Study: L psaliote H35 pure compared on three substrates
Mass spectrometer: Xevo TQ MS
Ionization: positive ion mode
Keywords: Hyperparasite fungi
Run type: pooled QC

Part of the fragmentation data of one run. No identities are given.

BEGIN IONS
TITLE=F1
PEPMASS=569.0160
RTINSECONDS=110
345.9766 171
371.0052 168
479.0319 420
507.0032 196
507.0317 999
508.0397 215
509.0269 457
509.0601 178
551.0204 279
553.0271 278
END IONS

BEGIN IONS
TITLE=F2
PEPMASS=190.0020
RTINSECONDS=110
146.0600 999
147.0652 859
148.0374 684
148.0490 890
148.0732 690
149.0436 613
172.0408 994
174.0504 761
174.0601 684
174.0933 982
END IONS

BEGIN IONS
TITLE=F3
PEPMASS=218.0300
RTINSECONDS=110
108.0459 388
112.0371 210
158.0594 186
162.0791 442
174.0542 304
176.0673 189
201.0478 445
202.0495 999
202.0878 190
203.0509 208
END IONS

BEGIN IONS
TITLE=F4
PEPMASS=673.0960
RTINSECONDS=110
250.0021 291
292.0177 284
345.0084 347
364.0323 388
364.0693 216
453.0332 282
480.0217 999
481.0298 711
614.0771 232
673.0953 249
END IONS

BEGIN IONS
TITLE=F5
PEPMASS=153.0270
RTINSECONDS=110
72.9381 227
106.0686 107
110.0342 124
113.9648 648
116.0519 124
124.0782 90
134.0598 240
135.0297 999
136.0150 187
136.0404 273
END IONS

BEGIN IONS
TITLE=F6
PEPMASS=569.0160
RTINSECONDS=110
345.9740 246
361.9690 295
364.0362 204
479.0245 216
507.0236 999
508.0252 318
509.0319 500
551.0046 401
552.0132 185
569.0236 265
END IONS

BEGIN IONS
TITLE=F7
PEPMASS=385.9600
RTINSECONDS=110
225.0285 751
235.0093 864
244.0659 946
253.0711 708
301.0174 999
327.9938 858
344.9901 740
346.9726 798
347.0706 732
371.1023 684
END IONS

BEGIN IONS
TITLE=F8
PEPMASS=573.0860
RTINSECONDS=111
321.0173 268
467.0018 302
504.0588 429
515.0623 574
517.0408 999
517.0626 331
531.0710 335
532.0593 344
533.0356 640
534.0450 397
END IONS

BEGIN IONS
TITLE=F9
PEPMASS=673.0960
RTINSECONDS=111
136.0653 210
364.0293 548
453.0478 221
480.0162 999
481.0110 212
481.0306 517
498.0320 350
612.0540 216
654.0699 304
655.0773 756
END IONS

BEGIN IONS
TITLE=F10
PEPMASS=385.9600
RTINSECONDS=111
106.0247 391
191.0881 483
227.0016 619
285.0479 429
287.0261 412
327.0227 388
341.9975 999
344.9798 559
346.9680 442
372.2206 427
END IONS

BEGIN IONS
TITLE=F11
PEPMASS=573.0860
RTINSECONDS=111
467.0046 134
483.0069 180
514.0573 171
515.0768 160
516.0454 131
517.0400 999
533.0345 550
534.0372 181
534.0717 124
535.0432 156
END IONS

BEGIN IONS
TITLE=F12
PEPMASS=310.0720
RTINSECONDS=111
136.0623 999
137.0636 75
180.0880 110
END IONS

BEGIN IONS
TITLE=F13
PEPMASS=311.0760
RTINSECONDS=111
136.0622 999
137.0634 104
180.0879 144
END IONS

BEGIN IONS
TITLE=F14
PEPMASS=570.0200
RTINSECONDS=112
345.9704 241
479.0353 248
490.0231 244
507.0225 999
508.0265 619
509.0409 194
529.0319 193
550.9946 157
551.0181 423
552.0287 156
END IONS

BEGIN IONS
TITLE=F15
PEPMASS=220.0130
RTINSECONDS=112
136.0587 97
136.0693 142
146.0601 130
162.0768 999
180.0878 222
180.9578 117
202.0492 499
202.0868 95
204.0654 187
204.0859 248
END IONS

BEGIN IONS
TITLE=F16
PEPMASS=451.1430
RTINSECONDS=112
124.0386 134
210.0742 105
246.0103 126
334.0917 630
335.0947 108
351.1182 999
352.1211 188
390.1544 418
408.1656 536
433.1605 219
END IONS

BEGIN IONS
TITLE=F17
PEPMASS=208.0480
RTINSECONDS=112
162.0548 939
162.0922 212
178.0515 534
190.0843 549
191.0350 942
192.0667 251
192.1025 326
193.0563 290
193.0741 999
208.0463 194
END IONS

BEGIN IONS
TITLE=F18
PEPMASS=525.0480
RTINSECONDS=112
261.0058 270
303.0163 680
322.0037 277
344.9675 388
361.9762 284
403.0125 999
404.0139 345
420.0122 265
433.0162 374
507.0583 265
END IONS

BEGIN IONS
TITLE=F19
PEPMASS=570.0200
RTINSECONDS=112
345.9749 299
361.9738 131
479.0301 347
481.9991 154
491.0290 193
507.0260 999
508.0341 281
509.0311 308
551.0106 481
553.0176 146
END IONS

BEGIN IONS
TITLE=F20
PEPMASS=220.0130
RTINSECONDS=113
136.0626 278
162.0762 999
163.0809 112
174.0547 99
180.0887 290
180.9578 100
201.0464 112
202.0521 103
204.0640 116
204.0894 325
END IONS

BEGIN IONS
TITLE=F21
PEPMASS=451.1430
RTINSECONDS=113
124.0402 254
246.0060 200
334.0900 829
335.0924 139
351.1181 999
352.1195 264
390.1547 402
408.1667 572
409.1678 252
433.1603 153
END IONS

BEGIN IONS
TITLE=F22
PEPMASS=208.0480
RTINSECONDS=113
162.0526 472
165.0464 281
169.0085 256
178.0484 438
190.0863 193
191.0318 556
192.0643 269
192.1054 195
193.0731 999
194.0779 159
END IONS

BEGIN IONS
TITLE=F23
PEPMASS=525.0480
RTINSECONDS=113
344.9688 444
361.9698 220
362.9749 188
403.0098 999
404.0132 201
405.0185 175
420.0138 282
421.0168 145
433.0219 278
507.0571 323
END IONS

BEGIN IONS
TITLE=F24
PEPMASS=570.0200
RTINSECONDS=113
345.9769 329
507.0137 613
507.0357 823
508.0277 510
509.0290 493
531.0262 502
531.0494 319
531.0817 325
532.0334 999
551.0148 535
END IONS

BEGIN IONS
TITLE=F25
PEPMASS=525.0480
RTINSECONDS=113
344.9711 482
361.9684 155
362.9714 146
403.0143 999
404.0129 352
420.0092 350
421.0150 147
433.0210 377
450.0107 130
507.0550 271
END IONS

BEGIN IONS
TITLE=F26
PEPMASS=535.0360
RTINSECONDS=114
242.0592 371
361.9737 475
399.9895 402
414.0028 357
484.0132 999
485.0153 309
498.0236 676
499.0326 400
518.0537 354
518.1241 505
END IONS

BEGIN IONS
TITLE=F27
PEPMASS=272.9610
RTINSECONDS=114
83.0106 360
190.9839 237
191.0357 999
192.9572 487
193.9707 630
194.9720 295
233.9917 312
234.9923 314
236.0043 400
245.0126 270
END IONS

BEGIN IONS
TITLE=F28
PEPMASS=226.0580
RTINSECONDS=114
165.0393 67
178.0509 204
179.0569 77
192.1033 54
193.0715 206
193.0826 53
194.0785 63
207.0298 159
208.0963 999
209.1024 103
END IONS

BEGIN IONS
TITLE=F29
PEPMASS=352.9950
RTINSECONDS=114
162.0790 215
180.0880 929
180.9597 999
275.0000 990
302.9951 852
305.0089 454
307.0256 556
319.9975 218
323.0222 343
335.0212 292
END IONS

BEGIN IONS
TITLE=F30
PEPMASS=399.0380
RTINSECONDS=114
199.0023 414
227.0014 624
289.0153 343
316.9712 311
317.0117 999
318.0140 317
321.0407 383
349.0341 812
351.0512 409
369.0610 492
END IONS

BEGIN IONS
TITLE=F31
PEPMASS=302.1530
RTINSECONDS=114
102.0921 229
202.1071 598
216.9743 175
217.9747 188
217.9914 431
219.9692 217
243.1146 256
261.9784 999
262.9815 440
286.1101 459
END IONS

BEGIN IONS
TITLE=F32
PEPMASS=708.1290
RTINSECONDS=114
300.0150 143
399.0694 106
499.0279 206
517.0446 999
518.0453 493
519.0490 345
528.0233 142
535.0495 192
590.0573 116
652.0227 180
END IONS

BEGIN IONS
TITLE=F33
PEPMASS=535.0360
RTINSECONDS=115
331.9597 571
399.9849 999
413.0799 532
414.0107 896
476.0681 520
485.0259 679
489.0948 671
499.0326 841
518.1320 700
535.0394 612
END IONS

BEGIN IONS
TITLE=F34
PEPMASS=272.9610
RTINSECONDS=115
191.0341 999
192.9572 347
193.9649 242
231.9802 360
233.9860 647
234.9892 280
235.0226 202
244.0542 178
257.1098 202
258.0415 216
END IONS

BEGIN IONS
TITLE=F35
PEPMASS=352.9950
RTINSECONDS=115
180.0885 999
180.9592 843
181.9633 235
275.0000 746
302.9946 740
305.0101 432
307.0269 430
317.0102 222
323.0200 261
335.0146 175
END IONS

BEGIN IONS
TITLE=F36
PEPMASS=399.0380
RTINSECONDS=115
209.9942 422
227.0007 999
259.0251 372
316.9764 387
317.0103 972
321.0475 447
349.0462 383
351.0541 360
367.0462 426
369.0611 568
END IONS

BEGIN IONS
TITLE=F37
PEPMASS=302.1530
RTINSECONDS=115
202.0431 398
218.9622 347
219.9667 491
220.9798 380
256.1155 562
262.9811 676
284.1077 625
286.1018 726
287.0013 463
302.1562 999
END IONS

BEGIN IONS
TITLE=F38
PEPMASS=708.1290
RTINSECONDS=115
282.0070 140
300.0168 153
399.0827 121
517.0430 999
518.0466 332
519.0438 144
528.0306 127
572.0438 133
590.0594 145
608.0725 127
END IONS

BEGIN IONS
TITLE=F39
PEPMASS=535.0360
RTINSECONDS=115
322.0259 840
331.9583 611
399.9868 843
413.9885 571
455.9936 558
468.0231 946
479.0816 529
484.0059 917
498.0251 999
499.0317 538
END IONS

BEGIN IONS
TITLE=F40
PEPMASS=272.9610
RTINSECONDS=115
191.0339 999
191.9871 223
192.9564 182
193.9680 339
211.0307 174
230.0818 150
233.9839 294
234.9836 414
235.9979 247
256.0948 229
END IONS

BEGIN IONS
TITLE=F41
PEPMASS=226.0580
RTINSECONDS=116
151.0396 112
165.0421 101
178.0501 178
193.0467 124
193.0744 353
198.0152 137
207.0342 403
208.0225 114
208.0979 999
209.1017 156
END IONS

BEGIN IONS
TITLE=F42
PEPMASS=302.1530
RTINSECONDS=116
102.0937 999
188.1044 441
200.0377 458
221.9640 626
244.1144 550
262.9893 802
264.9948 461
284.0973 662
285.0915 458
286.1031 616
END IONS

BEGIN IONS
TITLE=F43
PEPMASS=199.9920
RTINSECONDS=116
119.0758 455
156.0788 509
158.0631 999
160.1132 450
162.0007 608
162.0784 627
172.0776 974
173.0640 495
174.0889 564
185.0786 694
END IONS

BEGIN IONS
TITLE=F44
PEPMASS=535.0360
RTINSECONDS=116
331.9605 630
332.9695 684
361.9704 629
414.0097 527
470.0286 562
484.0105 999
485.0106 561
498.0350 676
516.0870 537
517.0397 565
END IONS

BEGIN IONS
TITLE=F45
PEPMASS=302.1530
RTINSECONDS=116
102.0916 946
219.9649 531
241.0980 524
243.1029 639
256.0844 491
262.9720 951
263.9907 676
284.0807 491
286.0401 520
286.1028 999
END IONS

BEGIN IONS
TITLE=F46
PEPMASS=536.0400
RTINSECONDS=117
361.9688 735
466.9918 472
468.0054 763
476.1245 441
482.0251 999
485.0088 909
499.0277 534
500.0369 642
517.9879 466
518.0390 450
END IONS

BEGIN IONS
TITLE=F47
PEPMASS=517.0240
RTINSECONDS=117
344.9686 410
346.0096 428
347.9653 430
388.1535 393
434.0222 413
481.0310 585
500.0953 452
501.0639 473
502.1286 400
517.0312 999
END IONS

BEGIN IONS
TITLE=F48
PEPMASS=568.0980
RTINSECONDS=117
188.1285 518
472.0693 999
473.0748 348
489.0718 284
490.0688 135
532.0903 627
533.0975 170
549.0897 164
550.0988 374
551.1027 141
END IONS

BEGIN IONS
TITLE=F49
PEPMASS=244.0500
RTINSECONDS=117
173.0496 417
179.1097 603
201.0755 999
202.0376 613
204.0689 718
207.0262 533
207.0965 573
208.0997 449
228.0712 564
229.0697 665
END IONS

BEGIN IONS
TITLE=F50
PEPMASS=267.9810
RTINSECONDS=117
136.0625 62
180.9962 90
183.0106 999
184.0112 62
192.0582 85
208.0949 70
227.0012 313
228.0093 66
250.1087 168
252.0857 126
END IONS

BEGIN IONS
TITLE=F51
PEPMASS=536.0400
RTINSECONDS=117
344.9171 447
361.9635 602
362.0332 482
441.0107 514
468.0124 557
482.0265 495
517.0500 457
517.9805 999
518.0599 499
518.9785 455
END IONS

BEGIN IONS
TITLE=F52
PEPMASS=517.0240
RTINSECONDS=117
123.0474 575
237.9784 778
312.0228 698
344.9678 921
388.1712 595
429.9125 603
453.0832 566
499.9567 536
501.0768 999
502.1732 608
END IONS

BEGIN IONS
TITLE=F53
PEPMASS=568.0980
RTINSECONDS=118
188.1323 578
344.9666 541
448.0515 670
472.0799 599
473.0711 967
511.0352 564
530.0417 572
531.0364 999
532.0917 834
551.1008 549
END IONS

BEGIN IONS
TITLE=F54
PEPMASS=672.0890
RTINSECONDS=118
115.0373 249
480.0250 326
481.0273 386
485.0908 999
497.0346 231
501.0717 280
517.0415 300
615.0325 322
615.0746 780
619.0380 233
END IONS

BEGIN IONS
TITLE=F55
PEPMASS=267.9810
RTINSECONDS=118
136.0652 229
183.0118 675
185.0043 150
226.9951 462
227.0758 171
232.0994 169
239.0573 148
250.0722 176
250.1078 999
252.0835 717
END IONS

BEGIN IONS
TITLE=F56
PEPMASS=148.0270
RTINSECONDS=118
108.0449 151
109.0458 101
110.0333 247
120.0448 128
131.0631 163
132.0671 75
133.0533 134
134.0611 607
135.0313 999
146.0634 70
END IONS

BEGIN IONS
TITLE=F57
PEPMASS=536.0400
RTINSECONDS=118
215.9746 999
380.0900 636
404.9824 627
433.0254 579
461.0171 747
476.0502 574
497.9824 657
500.0709 669
517.9886 634
518.0342 661
END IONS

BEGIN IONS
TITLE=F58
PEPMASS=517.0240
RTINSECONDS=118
192.9861 688
239.0042 610
281.0154 651
290.0258 821
388.1651 802
453.0865 729
457.0171 667
460.0829 999
478.0442 929
502.0939 794
END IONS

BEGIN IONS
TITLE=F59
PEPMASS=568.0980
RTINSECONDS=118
290.0146 343
324.0568 387
436.1566 442
502.0467 728
508.0377 365
527.0257 339
528.0273 329
529.0244 365
530.0349 999
550.0745 383
END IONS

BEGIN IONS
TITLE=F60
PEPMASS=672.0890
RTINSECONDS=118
247.9980 149
280.9881 136
301.0869 135
329.0002 162
344.9826 142
550.9795 133
612.0644 144
615.0727 999
616.0749 153
672.0970 139
END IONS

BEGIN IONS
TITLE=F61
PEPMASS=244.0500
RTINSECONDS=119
179.1065 512
189.0538 437
200.0935 378
202.0846 376
203.0882 342
207.0256 999
217.0504 585
219.0701 249
228.1047 406
229.0956 329
END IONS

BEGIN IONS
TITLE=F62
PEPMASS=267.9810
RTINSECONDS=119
136.0630 448
183.0124 194
184.0155 166
227.0780 308
232.1023 333
239.0591 163
250.1068 999
251.1090 238
252.0853 360
253.1112 167
END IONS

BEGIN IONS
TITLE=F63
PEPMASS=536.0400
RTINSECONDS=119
71.0476 795
300.0125 632
344.9814 460
361.9624 616
415.0174 999
432.0190 469
441.0413 458
442.9993 522
461.0134 553
478.0159 555
END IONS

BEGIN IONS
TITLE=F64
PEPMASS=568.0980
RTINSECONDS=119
261.0834 635
282.0035 687
290.0161 579
344.9804 999
472.0670 579
509.0099 833
511.0344 564
512.0320 826
527.0444 699
530.0374 881
END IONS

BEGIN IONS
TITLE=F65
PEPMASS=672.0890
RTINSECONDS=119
192.9981 219
205.0661 146
271.9741 166
480.0150 201
503.0585 183
538.0481 146
573.0180 179
615.0789 999
619.0093 174
633.0838 279
END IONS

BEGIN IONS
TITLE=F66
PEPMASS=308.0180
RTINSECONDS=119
136.0617 999
168.0436 225
196.0357 376
206.0456 362
234.0519 256
262.0462 270
264.0638 348
280.0578 833
290.0664 909
292.0572 216
END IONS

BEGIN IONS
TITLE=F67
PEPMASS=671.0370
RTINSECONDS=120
217.9861 152
250.0022 169
278.9825 155
290.0419 194
319.0554 169
345.0158 289
484.0121 171
534.0350 198
613.0516 164
615.0828 999
END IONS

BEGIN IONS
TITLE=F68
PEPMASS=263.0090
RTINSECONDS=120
180.9585 235
189.0525 163
206.0789 161
207.0296 132
207.0637 146
217.0508 371
235.0599 510
236.0653 181
245.0443 999
248.0924 280
END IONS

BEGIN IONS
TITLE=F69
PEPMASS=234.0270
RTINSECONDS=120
151.0402 564
188.0727 255
190.0824 242
195.0877 277
207.0697 390
216.1006 324
217.0495 999
218.0830 242
218.1050 583
220.0776 221
END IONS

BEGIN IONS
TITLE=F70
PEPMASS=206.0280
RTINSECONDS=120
123.0430 211
160.0787 552
161.0577 177
163.0751 314
178.0831 181
188.0353 211
188.0703 173
189.0167 160
190.0515 165
191.0332 999
END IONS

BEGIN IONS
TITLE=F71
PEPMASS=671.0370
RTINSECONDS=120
97.0307 172
329.0042 314
401.0320 188
413.9952 213
425.0088 252
510.0323 176
533.9764 168
615.0701 999
615.0999 238
637.0718 237
END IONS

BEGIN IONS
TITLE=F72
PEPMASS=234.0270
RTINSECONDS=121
151.0395 528
188.0739 215
190.0937 269
207.0612 326
216.1036 347
217.0493 999
217.1026 247
218.0526 219
218.0798 406
218.1015 423
END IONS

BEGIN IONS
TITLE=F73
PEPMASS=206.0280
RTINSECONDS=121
123.0434 343
160.0763 415
161.0581 194
163.0785 269
164.0669 307
178.0515 181
178.0850 513
190.0491 439
190.0868 221
191.0355 999
END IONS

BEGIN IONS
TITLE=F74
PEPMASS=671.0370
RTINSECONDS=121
163.0393 141
230.0058 241
237.9753 142
426.0487 214
444.0240 141
503.0271 124
504.0878 124
573.0654 193
615.0792 999
653.5949 123
END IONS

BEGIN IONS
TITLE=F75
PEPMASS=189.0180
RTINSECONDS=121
118.0664 512
128.0488 345
142.0643 213
144.0797 288
146.0604 999
147.0625 224
158.0629 154
171.0587 362
172.0409 183
174.0565 149
END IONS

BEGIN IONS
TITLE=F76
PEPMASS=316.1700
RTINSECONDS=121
115.0374 63
159.0661 221
176.0909 158
216.1226 999
217.1246 143
236.9418 51
254.9594 63
277.9739 137
300.1252 84
302.0970 57
END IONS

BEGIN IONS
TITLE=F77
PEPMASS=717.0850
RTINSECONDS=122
135.0444 278
163.0408 999
409.0217 484
489.9967 487
505.9926 409
507.0048 441
507.9916 447
524.0121 255
554.0367 404
658.0490 310
END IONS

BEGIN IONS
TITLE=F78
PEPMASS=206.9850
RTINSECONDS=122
83.0163 222
123.0446 399
149.0730 217
151.0390 210
164.0724 446
188.0680 336
189.0191 365
190.0520 278
190.0865 279
191.0354 999
END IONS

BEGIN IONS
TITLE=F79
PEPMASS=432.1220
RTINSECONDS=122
124.0412 339
180.0633 261
250.1084 441
262.1066 802
300.1098 999
301.1199 223
333.1115 179
335.1246 181
415.1490 430
415.1709 196
END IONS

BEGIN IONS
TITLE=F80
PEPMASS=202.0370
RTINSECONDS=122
159.0890 628
160.0804 572
161.0697 676
162.0584 702
162.0830 613
174.0905 838
186.0549 792
187.0417 999
187.0848 886
188.0726 746
END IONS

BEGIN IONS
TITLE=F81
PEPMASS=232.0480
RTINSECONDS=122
151.0401 644
188.0690 939
189.0835 524
190.0887 557
204.0665 478
206.1226 540
207.0584 951
214.0823 999
216.0937 616
217.0506 947
END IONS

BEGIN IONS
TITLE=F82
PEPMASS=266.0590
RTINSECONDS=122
206.0794 247
207.9811 133
208.1053 93
224.0812 70
224.0965 100
227.0724 67
248.0919 714
249.0925 115
250.1071 999
251.1134 84
END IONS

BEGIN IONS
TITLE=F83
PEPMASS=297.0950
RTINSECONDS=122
164.0936 999
165.0967 99
END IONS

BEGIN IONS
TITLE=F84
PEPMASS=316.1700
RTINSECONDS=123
159.0646 185
176.0830 58
176.0941 189
185.1102 54
216.1240 999
217.1248 128
236.9451 87
277.9770 48
298.1105 43
302.0940 60
END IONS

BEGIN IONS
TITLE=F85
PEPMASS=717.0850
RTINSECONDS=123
163.0364 825
409.0130 999
411.0543 633
418.1035 557
506.9983 491
524.0328 833
555.0128 601
635.9764 525
639.0148 460
681.1270 525
END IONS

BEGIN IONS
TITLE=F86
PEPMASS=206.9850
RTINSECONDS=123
123.0423 313
161.0601 316
164.0766 414
178.0836 365
188.0695 298
189.0163 291
189.0556 251
190.0839 438
191.0341 999
192.1010 258
END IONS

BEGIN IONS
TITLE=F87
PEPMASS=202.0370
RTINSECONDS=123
121.0296 440
148.0776 490
160.0745 828
161.0696 488
175.0817 569
176.0710 999
176.1096 707
178.0544 606
186.0525 588
200.0658 539
END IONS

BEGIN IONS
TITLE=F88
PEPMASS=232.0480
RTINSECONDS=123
151.0401 484
188.0719 323
190.0521 202
190.0837 375
204.0926 538
207.0661 278
216.0654 533
216.1068 170
217.0480 999
218.0799 275
END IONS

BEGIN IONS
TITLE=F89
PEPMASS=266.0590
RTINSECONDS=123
190.0850 63
204.0761 66
206.0665 63
206.0882 133
207.9804 99
234.0753 70
248.0907 999
249.0969 111
250.1046 621
251.1080 71
END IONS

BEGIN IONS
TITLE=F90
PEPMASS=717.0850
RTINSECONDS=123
219.0653 458
252.9817 590
330.9842 447
378.0442 534
464.9865 620
485.0212 999
486.0439 462
538.0482 507
621.0071 530
641.0116 522
END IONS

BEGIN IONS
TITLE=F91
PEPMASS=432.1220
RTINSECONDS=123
109.0644 150
124.0380 554
140.0709 153
180.0657 285
250.1069 828
262.1051 999
262.1180 236
316.0809 198
333.1103 322
415.1501 459
END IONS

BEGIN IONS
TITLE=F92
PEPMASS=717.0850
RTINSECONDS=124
340.0639 453
345.0358 613
524.0493 431
525.0565 442
525.9962 512
535.9946 725
602.0656 423
607.0039 423
621.0112 999
640.0224 425
END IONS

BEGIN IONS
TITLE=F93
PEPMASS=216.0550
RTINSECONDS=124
108.0459 340
141.0095 287
159.0652 446
161.0601 284
186.0736 359
186.0869 269
189.0524 409
198.0537 470
200.0729 271
201.0773 999
END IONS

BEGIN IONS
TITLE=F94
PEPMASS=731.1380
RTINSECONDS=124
351.1367 124
387.0530 158
388.0541 198
405.0607 304
423.0736 175
651.0762 124
670.0977 181
713.1133 999
714.1190 462
715.1136 141
END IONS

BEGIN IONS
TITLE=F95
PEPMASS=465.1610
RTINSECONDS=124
140.0728 107
316.9725 364
344.9681 296
358.0009 109
365.1339 86
383.9936 126
385.9957 999
386.9896 62
387.0051 61
433.1615 61
END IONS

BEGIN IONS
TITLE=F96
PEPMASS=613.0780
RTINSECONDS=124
174.9713 308
258.9872 287
344.9673 999
363.9803 259
393.0003 386
404.9875 950
416.9927 427
446.9990 254
549.0310 281
555.0352 298
END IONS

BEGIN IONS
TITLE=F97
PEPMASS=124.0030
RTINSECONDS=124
53.0379 169
69.0473 305
77.0380 999
94.0503 135
98.0350 288
108.0670 229
109.0294 423
122.0583 254
END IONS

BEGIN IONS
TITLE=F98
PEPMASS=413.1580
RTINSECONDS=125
140.0706 178
192.0676 154
250.1042 104
304.9723 199
315.1078 96
331.9625 216
332.9697 999
333.9759 217
334.9833 111
375.0305 162
END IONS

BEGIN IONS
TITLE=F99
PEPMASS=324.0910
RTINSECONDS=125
136.0615 999
137.0673 108
207.0727 64
250.1052 92
264.0835 60
285.0764 123
285.0952 67
308.0305 177
308.0638 82
310.1198 83
END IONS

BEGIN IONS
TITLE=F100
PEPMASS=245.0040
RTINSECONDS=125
136.0775 172
178.0900 141
199.0430 999
201.0758 147
202.0843 209
207.0258 517
216.1021 170
217.0446 178
218.0837 145
228.0978 272
END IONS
